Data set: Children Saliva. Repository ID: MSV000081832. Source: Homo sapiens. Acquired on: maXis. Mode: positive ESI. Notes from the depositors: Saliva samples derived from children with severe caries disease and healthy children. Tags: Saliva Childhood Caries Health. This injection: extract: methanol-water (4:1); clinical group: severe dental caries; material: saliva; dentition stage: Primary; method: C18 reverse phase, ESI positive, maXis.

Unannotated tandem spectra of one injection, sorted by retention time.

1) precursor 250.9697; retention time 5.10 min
98.070 | 25.9
115.958 | 100.0
123.112 | 12.3
133.928 | 4.8
133.968 | 15.8
150.150 | 6.6
156.981 | 6.8
160.031 | 16.9
177.995 | 12.7
209.941 | 18.7
209.989 | 25.9
210.945 | 13.4
216.919 | 12.1
226.912 | 9.2
227.071 | 11.6
227.953 | 45.7
229.117 | 13.6
240.129 | 18.9
243.107 | 19.8
245.966 | 37.8
246.966 | 17.8

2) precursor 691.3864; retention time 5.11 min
83.050 | 17.2
163.072 | 26.3
177.089 | 92.4
178.092 | 14.9
207.099 | 59.3
213.149 | 11.3
239.129 | 11.8
241.100 | 14.0
253.145 | 21.4
269.134 | 23.0
283.148 | 100.0
283.262 | 16.9
284.156 | 15.2
285.154 | 11.5
315.177 | 63.2
316.175 | 10.8
345.189 | 38.8
346.198 | 15.0
347.745 | 13.0
353.201 | 12.3
359.197 | 22.8
381.117 | 17.6
410.886 | 12.8
475.217 | 14.2
477.240 | 14.2
483.911 | 12.3
495.372 | 14.4
518.634 | 14.0
564.684 | 16.7
609.168 | 13.5
613.610 | 11.3
629.354 | 12.7
659.356 | 16.6
673.381 | 13.9
673.786 | 11.7
676.469 | 14.2

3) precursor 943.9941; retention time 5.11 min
183.143 | 26.4
237.220 | 20.2
241.051 | 14.6
255.107 | 4.0
258.890 | 15.1
289.921 | 12.1
333.106 | 11.8
350.869 | 18.4
378.786 | 15.1
425.709 | 13.4
426.696 | 11.1
459.151 | 17.4
504.876 | 11.1
512.982 | 13.4
566.971 | 22.2
609.765 | 15.1
647.250 | 9.8
681.106 | 20.4
721.600 | 4.0
732.994 | 5.3
743.831 | 7.8
766.748 | 19.9
777.284 | 7.6
790.553 | 17.9
796.733 | 11.3
803.933 | 11.1
817.059 | 15.6
826.634 | 8.8
854.024 | 18.4
868.081 | 15.1
869.074 | 18.6
876.117 | 12.6
877.257 | 17.6
883.563 | 4.0
920.826 | 7.3
943.985 | 100.0

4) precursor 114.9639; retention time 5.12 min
90.948 | 29.5
108.962 | 38.4
114.962 | 100.0

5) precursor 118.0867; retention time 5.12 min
96.510 | 2.2
118.087 | 100.0

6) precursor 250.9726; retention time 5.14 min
85.094 | 6.2
107.089 | 25.7
115.961 | 100.0
116.956 | 19.8
119.087 | 20.9
133.979 | 18.5
136.124 | 22.5
151.981 | 24.4
156.987 | 24.1
172.990 | 25.2
186.119 | 16.1
193.193 | 15.6
205.035 | 21.2
208.181 | 17.7
209.946 | 56.8
218.954 | 22.0
226.926 | 19.3
227.943 | 37.8
228.980 | 19.8
241.122 | 32.7
245.972 | 41.8
246.971 | 8.3

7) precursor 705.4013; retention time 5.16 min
177.087 | 65.3
178.090 | 3.9
207.099 | 100.0
208.102 | 10.3
253.141 | 4.5
283.151 | 85.9
284.152 | 10.8
329.193 | 4.3
359.203 | 69.7
360.207 | 15.9
361.207 | 3.1
377.218 | 5.7
673.375 | 58.1
674.376 | 18.5
675.376 | 4.7

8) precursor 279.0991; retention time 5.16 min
105.069 | 9.9
108.121 | 6.3
135.079 | 6.4
136.089 | 9.3
147.112 | 6.4
169.130 | 5.8
187.003 | 4.8
193.841 | 5.4
210.013 | 5.0
212.019 | 4.2
218.908 | 7.0
228.019 | 6.4
229.018 | 3.5
237.027 | 4.5
237.997 | 5.8
241.088 | 5.4
254.840 | 4.7
277.111 | 4.0
277.175 | 7.8
277.220 | 4.6
279.097 | 100.0

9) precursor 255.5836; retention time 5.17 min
102.951 | 8.7
107.093 | 24.5
108.086 | 21.0
119.084 | 36.5
123.021 | 16.6
130.994 | 6.7
135.060 | 29.4
135.082 | 100.0
137.135 | 19.5
145.098 | 23.9
148.987 | 32.6
154.978 | 20.1
155.093 | 13.4
170.072 | 19.2
177.173 | 19.5
179.017 | 21.3
180.053 | 24.5
186.964 | 24.2
191.011 | 63.9
191.974 | 23.9
192.016 | 19.5
195.139 | 35.0
197.189 | 30.6
200.984 | 25.1
207.010 | 54.5
210.055 | 18.1
221.189 | 4.7
221.264 | 3.2
225.268 | 5.2
231.005 | 19.5
232.994 | 16.0
233.884 | 12.0
235.050 | 19.2
237.183 | 26.2
249.025 | 24.2

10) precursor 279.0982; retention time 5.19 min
121.100 | 11.6
130.086 | 16.1
155.178 | 8.9
159.965 | 17.6
164.109 | 12.2
192.842 | 13.5
213.950 | 13.9
239.074 | 17.2
243.253 | 2.8
272.115 | 9.4
274.846 | 9.2
277.174 | 9.2
277.211 | 10.0
279.097 | 100.0

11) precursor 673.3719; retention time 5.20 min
177.097 | 35.4
196.862 | 16.8
207.096 | 85.4
218.957 | 24.3
283.152 | 100.0
283.188 | 19.7
301.099 | 19.2
315.178 | 29.2
316.183 | 19.7
327.112 | 16.8
339.844 | 16.8
343.022 | 18.1
356.387 | 14.3
359.201 | 65.4
360.212 | 15.1
360.687 | 19.2
363.739 | 21.1
377.218 | 16.2
380.742 | 28.9
389.930 | 19.2
392.746 | 18.4
407.014 | 15.7
452.999 | 17.0
561.063 | 17.6
577.489 | 14.9
583.983 | 15.9
584.925 | 26.8
586.198 | 14.6
594.946 | 19.7
625.303 | 25.1
626.909 | 17.0
629.192 | 15.9
639.404 | 20.5
650.999 | 18.9
671.120 | 14.6
673.375 | 15.4

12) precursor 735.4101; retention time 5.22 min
169.029 | 3.8
172.033 | 3.2
177.087 | 28.3
178.091 | 4.5
188.122 | 3.5
197.021 | 3.7
207.098 | 57.7
207.153 | 4.3
208.102 | 7.6
239.128 | 4.6
253.136 | 4.1
283.152 | 97.1
284.154 | 10.1
329.190 | 17.1
359.169 | 7.9
359.204 | 100.0
359.290 | 3.2
360.206 | 18.5
361.207 | 3.5
376.969 | 3.4
377.212 | 15.1
386.769 | 3.7
389.211 | 6.7
407.231 | 6.3
437.191 | 4.7
481.813 | 3.5
523.210 | 3.4
603.682 | 3.9
616.207 | 4.5
673.373 | 30.3
674.380 | 11.7
696.935 | 4.3
703.386 | 55.7
704.387 | 26.2
705.389 | 5.6
717.944 | 4.0

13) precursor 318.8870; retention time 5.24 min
107.069 | 22.4
118.945 | 32.1
140.115 | 27.4
172.867 | 23.7
178.908 | 23.7
185.085 | 18.1
192.838 | 54.5
194.841 | 23.0
197.196 | 23.4
200.929 | 25.5
207.215 | 26.8
208.828 | 20.3
236.834 | 60.7
237.829 | 18.1
238.834 | 33.6
244.859 | 28.0
254.839 | 19.0
255.854 | 28.7
256.842 | 51.1
257.080 | 18.1
258.040 | 20.6
259.056 | 25.9
266.896 | 19.0
267.871 | 16.2
268.928 | 15.3
271.812 | 16.5
272.858 | 100.0
276.009 | 35.5
277.873 | 20.3
294.019 | 33.3
295.874 | 48.6
296.870 | 30.5
296.891 | 21.2
297.118 | 20.9
317.054 | 20.9
317.201 | 20.3

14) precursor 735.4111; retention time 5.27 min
163.069 | 2.7
177.087 | 37.0
178.084 | 3.1
192.944 | 2.7
207.099 | 63.2
208.099 | 5.0
219.178 | 3.6
253.140 | 8.9
254.141 | 4.3
283.153 | 68.2
284.151 | 12.4
301.163 | 3.4
329.191 | 6.6
343.144 | 3.2
359.203 | 100.0
360.204 | 10.2
361.209 | 2.9
377.215 | 17.7
389.216 | 13.5
390.225 | 3.6
414.801 | 2.7
415.227 | 2.7
496.700 | 3.1
651.553 | 3.4
666.716 | 4.2
673.378 | 9.9
674.373 | 5.1
674.871 | 3.8
680.538 | 2.9
694.961 | 3.1
702.993 | 4.3
703.381 | 79.4
704.383 | 18.4
705.386 | 6.2
706.404 | 2.9
709.980 | 3.3

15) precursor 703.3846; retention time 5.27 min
115.960 | 16.1
207.099 | 12.1
209.025 | 17.4
250.988 | 15.0
283.155 | 57.0
290.797 | 15.9
297.037 | 11.9
302.917 | 16.1
317.928 | 13.4
336.802 | 12.3
340.284 | 16.5
359.201 | 100.0
361.204 | 18.9
377.221 | 13.2
392.176 | 18.9
399.203 | 19.8
440.220 | 12.3
440.671 | 13.9
460.308 | 15.4
532.818 | 13.4
534.228 | 14.3
539.151 | 12.1
558.752 | 15.9
602.787 | 11.9
604.228 | 13.2
614.602 | 23.1
622.415 | 19.6
644.026 | 21.4
645.014 | 14.3
655.554 | 13.0
664.942 | 15.2
673.373 | 22.0
678.903 | 15.2
693.857 | 18.3
701.247 | 20.7
703.379 | 13.4

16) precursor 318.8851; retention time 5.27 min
112.876 | 39.0
123.115 | 24.5
153.016 | 30.5
162.831 | 26.0
169.084 | 29.4
174.857 | 31.6
191.836 | 24.5
192.845 | 24.2
193.829 | 18.6
200.865 | 20.8
201.143 | 18.6
210.856 | 24.5
213.860 | 24.9
220.848 | 20.1
227.254 | 21.6
236.839 | 100.0
237.841 | 26.0
247.230 | 20.8
252.845 | 33.8
254.844 | 69.1
256.904 | 29.4
270.855 | 36.8
272.829 | 17.1
272.871 | 44.2
276.005 | 30.5
276.100 | 42.0
277.848 | 30.5
283.156 | 17.1
285.190 | 7.1
292.898 | 32.3
295.871 | 82.9
295.898 | 31.2
296.882 | 18.6
301.897 | 21.6
302.998 | 17.8
318.883 | 40.1

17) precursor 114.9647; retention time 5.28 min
90.949 | 100.0

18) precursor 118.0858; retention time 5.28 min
110.991 | 10.1
112.979 | 11.7
113.962 | 1.2
118.084 | 100.0

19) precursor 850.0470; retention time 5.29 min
223.162 | 7.3
226.101 | 5.3
228.027 | 5.6
249.902 | 6.2
289.004 | 8.4
317.934 | 6.9
375.952 | 7.7
416.668 | 6.5
431.959 | 10.4
449.237 | 9.4
471.964 | 6.1
476.714 | 5.7
505.877 | 6.9
536.910 | 5.6
543.943 | 6.0
543.975 | 5.3
563.593 | 5.5
645.215 | 5.3
666.144 | 8.0
669.649 | 7.1
675.544 | 11.4
675.982 | 14.7
695.973 | 5.9
733.319 | 6.3
751.342 | 5.5
763.883 | 5.5
770.216 | 5.5
785.762 | 8.5
792.563 | 5.4
797.477 | 5.3
800.479 | 6.0
808.002 | 100.0
808.216 | 7.1
809.003 | 14.4
818.993 | 5.3
850.047 | 26.6

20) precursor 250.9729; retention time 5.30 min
113.963 | 14.9
115.957 | 37.8
127.075 | 29.4
133.970 | 55.4
154.033 | 6.2
165.127 | 18.3
168.999 | 5.0
193.938 | 16.4
198.965 | 18.3
199.154 | 22.3
209.941 | 19.5
226.921 | 25.1
227.957 | 100.0
228.955 | 18.0
233.150 | 22.0
245.965 | 17.0
249.146 | 17.7

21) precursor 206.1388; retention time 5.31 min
113.970 | 14.4
123.118 | 18.6
137.135 | 17.4
183.952 | 20.1
188.130 | 37.0
203.998 | 9.2
206.136 | 100.0

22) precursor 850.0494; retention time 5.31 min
184.071 | 10.5
187.022 | 8.4
235.978 | 11.3
243.003 | 8.0
247.018 | 9.7
277.121 | 10.1
287.009 | 7.9
309.286 | 10.6
319.933 | 12.0
328.848 | 9.0
331.946 | 9.9
339.058 | 9.0
364.936 | 8.2
393.082 | 7.2
419.005 | 7.4
435.927 | 9.7
446.932 | 10.4
452.016 | 15.3
500.989 | 12.4
511.758 | 8.3
536.728 | 9.1
563.962 | 11.7
570.949 | 12.4
583.976 | 8.4
632.663 | 14.6
647.951 | 15.7
677.972 | 8.0
696.001 | 8.3
708.524 | 7.8
709.342 | 15.5
718.267 | 9.8
725.008 | 8.3
770.014 | 9.3
808.004 | 100.0
809.006 | 12.5
850.053 | 40.2

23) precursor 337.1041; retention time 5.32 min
115.975 | 9.9
149.057 | 14.2
169.947 | 11.6
189.116 | 9.2
205.128 | 8.7
244.027 | 9.8
249.012 | 14.8
250.839 | 8.5
251.853 | 7.7
254.833 | 2.3
265.022 | 6.2
266.865 | 8.6
267.870 | 7.2
272.861 | 8.6
274.058 | 14.2
276.295 | 3.3
277.212 | 7.0
278.768 | 3.4
285.905 | 8.6
289.878 | 10.0
294.023 | 11.8
296.121 | 3.5
298.021 | 4.7
298.266 | 4.7
303.194 | 4.9
313.880 | 12.7
314.164 | 10.8
314.878 | 7.4
315.126 | 6.4
315.884 | 9.2
319.112 | 9.8
319.276 | 7.3
337.105 | 100.0

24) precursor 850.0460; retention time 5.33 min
123.955 | 9.8
202.872 | 12.5
249.002 | 14.7
277.195 | 15.0
300.934 | 11.4
320.926 | 11.6
329.201 | 13.8
336.812 | 11.0
344.997 | 12.9
348.923 | 14.0
359.951 | 8.4
361.176 | 11.7
375.860 | 9.0
405.016 | 10.4
433.211 | 11.1
473.440 | 7.7
491.286 | 8.7
508.817 | 8.3
538.846 | 8.4
563.989 | 17.1
577.541 | 10.4
655.977 | 7.8
657.024 | 7.8
675.991 | 7.8
719.540 | 10.5
740.650 | 7.5
746.882 | 13.8
758.979 | 9.5
775.311 | 9.9
779.854 | 12.3
807.875 | 12.6
808.010 | 100.0
809.005 | 17.6
822.468 | 12.5
832.611 | 8.7
850.047 | 48.4

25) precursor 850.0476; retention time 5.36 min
124.014 | 8.5
248.908 | 10.4
260.918 | 13.5
324.709 | 15.8
339.933 | 16.1
341.942 | 12.0
375.257 | 10.7
497.866 | 12.3
513.386 | 9.4
513.987 | 12.4
521.793 | 9.8
528.696 | 11.6
543.959 | 10.8
554.013 | 10.2
563.952 | 6.9
567.574 | 13.3
580.405 | 15.7
583.960 | 8.2
641.493 | 17.0
644.037 | 10.8
675.980 | 27.7
694.002 | 7.2
699.324 | 6.7
704.580 | 8.8
763.833 | 6.7
784.045 | 8.3
788.776 | 9.2
807.447 | 7.8
808.004 | 100.0
809.004 | 19.9
810.008 | 27.8
810.296 | 9.1
823.187 | 10.1
824.963 | 7.8
847.668 | 12.2
850.055 | 29.3

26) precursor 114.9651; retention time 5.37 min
82.941 | 11.8
83.955 | 16.1
86.059 | 12.8
90.948 | 14.1
95.005 | 21.9
114.966 | 100.0

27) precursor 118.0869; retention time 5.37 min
113.962 | 18.3
118.086 | 100.0

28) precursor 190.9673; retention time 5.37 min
99.077 | 22.1
101.049 | 32.5
111.981 | 15.5
113.962 | 27.5
126.945 | 20.0
149.012 | 25.7
149.940 | 100.0
150.933 | 33.1
159.043 | 31.1
167.953 | 50.4
168.948 | 19.4
179.099 | 4.2
179.117 | 7.2
185.993 | 29.2
186.958 | 20.3
190.971 | 15.8

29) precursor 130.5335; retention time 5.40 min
87.006 | 18.5
90.005 | 34.8
95.086 | 50.0
108.914 | 38.6
110.021 | 100.0
112.969 | 25.5
113.965 | 41.8
125.026 | 15.8

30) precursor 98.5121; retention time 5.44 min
77.997 | 36.8
87.004 | 100.0
89.962 | 9.0
90.006 | 10.1
95.013 | 15.9
96.009 | 25.2

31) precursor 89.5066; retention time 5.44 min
77.998 | 17.6
78.497 | 9.2
82.996 | 17.2
83.505 | 9.5
87.005 | 100.0

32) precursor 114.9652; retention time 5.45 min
113.904 | 6.3
113.963 | 100.0
113.995 | 4.5
114.094 | 16.7
114.962 | 8.0
115.089 | 5.5

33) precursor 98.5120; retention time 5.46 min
78.001 | 37.1
87.004 | 100.0
87.079 | 7.6
88.005 | 14.4
89.940 | 6.0
90.007 | 27.2
90.892 | 3.1
90.951 | 7.8

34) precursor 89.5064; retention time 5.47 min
78.000 | 19.3
81.031 | 2.3
82.998 | 17.7
87.003 | 100.0

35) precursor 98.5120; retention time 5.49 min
77.998 | 25.2
78.021 | 13.2
82.997 | 18.9
87.004 | 100.0
88.009 | 12.2
94.077 | 10.0
96.008 | 28.2

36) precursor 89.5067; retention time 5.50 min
78.000 | 40.5
78.497 | 14.9
78.996 | 34.2
87.004 | 100.0
87.506 | 15.8
89.506 | 29.9

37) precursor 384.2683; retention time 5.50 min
97.101 | 27.2
165.088 | 26.9
204.894 | 20.0
207.081 | 16.2
208.994 | 5.2
227.905 | 19.0
228.840 | 22.8
259.057 | 23.1
262.957 | 25.5
276.859 | 28.6
276.903 | 35.9
279.826 | 31.7
282.890 | 18.3
289.964 | 25.9
295.227 | 13.5
298.854 | 19.0
305.133 | 21.4
307.804 | 29.0
309.218 | 17.6
316.145 | 11.7
321.235 | 23.4
336.754 | 17.6
336.834 | 6.2
342.053 | 16.2
342.727 | 19.0
343.087 | 32.8
343.170 | 21.4
351.156 | 26.6
360.188 | 31.7
367.244 | 17.6
367.271 | 43.5
368.238 | 17.9
381.076 | 14.1
384.269 | 100.0

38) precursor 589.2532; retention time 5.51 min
167.021 | 10.4
177.089 | 8.2
187.023 | 20.5
188.957 | 8.0
223.128 | 6.3
241.047 | 6.2
287.034 | 7.1
307.185 | 4.9
311.020 | 30.1
312.023 | 12.4
312.871 | 7.6
313.017 | 15.7
314.013 | 12.2
327.220 | 7.2
329.070 | 5.8
331.020 | 33.1
332.016 | 6.8
341.816 | 8.1
406.713 | 9.3
409.228 | 8.6
443.878 | 9.4
499.209 | 100.0
500.218 | 26.1
501.676 | 5.1
502.235 | 5.3
520.634 | 6.6
530.159 | 6.7
533.069 | 9.1
533.193 | 6.7
533.786 | 12.9
536.569 | 6.7
547.001 | 5.1
550.684 | 7.9
558.691 | 6.2
571.240 | 10.0
589.248 | 57.9

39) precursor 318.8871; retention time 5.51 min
164.828 | 17.0
167.015 | 34.0
169.150 | 7.8
172.857 | 35.4
183.998 | 20.7
191.834 | 21.8
192.842 | 15.1
194.840 | 10.3
203.025 | 24.4
208.833 | 26.6
208.858 | 28.4
211.012 | 7.4
212.896 | 23.6
214.864 | 38.4
218.134 | 23.2
226.843 | 17.0
227.808 | 20.7
228.847 | 24.0
236.832 | 52.1
238.834 | 20.3
244.864 | 41.3
246.795 | 5.2
254.840 | 53.9
256.853 | 41.7
272.855 | 100.0
273.856 | 26.9
274.851 | 24.0
277.865 | 40.2
279.859 | 25.5
281.229 | 28.1
283.249 | 38.0
295.869 | 78.6
296.884 | 25.5
317.147 | 18.4
317.220 | 35.4

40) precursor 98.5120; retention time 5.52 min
77.997 | 18.2
78.996 | 15.1
81.938 | 12.7
82.997 | 17.0
87.003 | 100.0
87.076 | 5.7
90.007 | 20.4
96.011 | 52.3
